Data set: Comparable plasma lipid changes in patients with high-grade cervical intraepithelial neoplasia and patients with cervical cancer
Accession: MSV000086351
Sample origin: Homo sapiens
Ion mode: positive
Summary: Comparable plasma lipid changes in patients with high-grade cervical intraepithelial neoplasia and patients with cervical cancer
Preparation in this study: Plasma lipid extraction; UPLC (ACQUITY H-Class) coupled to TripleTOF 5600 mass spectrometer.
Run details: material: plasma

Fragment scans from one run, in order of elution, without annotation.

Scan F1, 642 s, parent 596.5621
596.5605   1000;
596.5536   536;
579.4884   203;
594.7122   131;
59.0592   65

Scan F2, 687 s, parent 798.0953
798.0889   1000;
787.5941   626;
787.6060   614;
786.5952   510;
786.6031   481;
787.5742   304

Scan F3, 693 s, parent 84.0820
84.0853   1000;
84.0801   996;
84.0762   138;
84.0918   138;
83.9687   43;
84.0451   43;
84.1112   43

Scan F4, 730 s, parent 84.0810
84.0839   1000;
84.0800   941;
84.0761   388;
84.0502   112;
84.0412   53

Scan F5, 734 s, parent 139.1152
139.1189   1000;
97.0786   356;
139.1122   356;
97.0717   140;
56.0504   70;
59.0502   70;
93.0753   70;
96.9562   70;
97.0396   70;
97.9884   70;
98.9853   70

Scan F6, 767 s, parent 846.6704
846.6642   1000;
846.6766   961;
788.6174   629;
788.5975   585;
788.6253   450;
788.6055   406;
788.5856   358;
788.6412   310;
785.6602   179

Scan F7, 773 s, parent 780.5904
780.5953   1000;
780.5835   764;
639.5538   159;
639.5645   159;
749.8260   78

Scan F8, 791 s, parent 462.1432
462.1389   1000;
445.1252   794;
462.1480   617;
445.1193   497;
445.1104   469;
429.0831   234;
429.0890   234;
445.0954   177;
341.0162   57

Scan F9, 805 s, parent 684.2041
684.1949   1000;
684.2097   715;
684.2023   661;
429.0767   108

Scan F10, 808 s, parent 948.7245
948.7142   1000;
948.7272   729;
441.2368   44

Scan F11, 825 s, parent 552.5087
552.5069   1000;
535.4540   233;
177.1330   75

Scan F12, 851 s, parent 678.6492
678.6446   1000;
59.0622   123;
59.0687   93
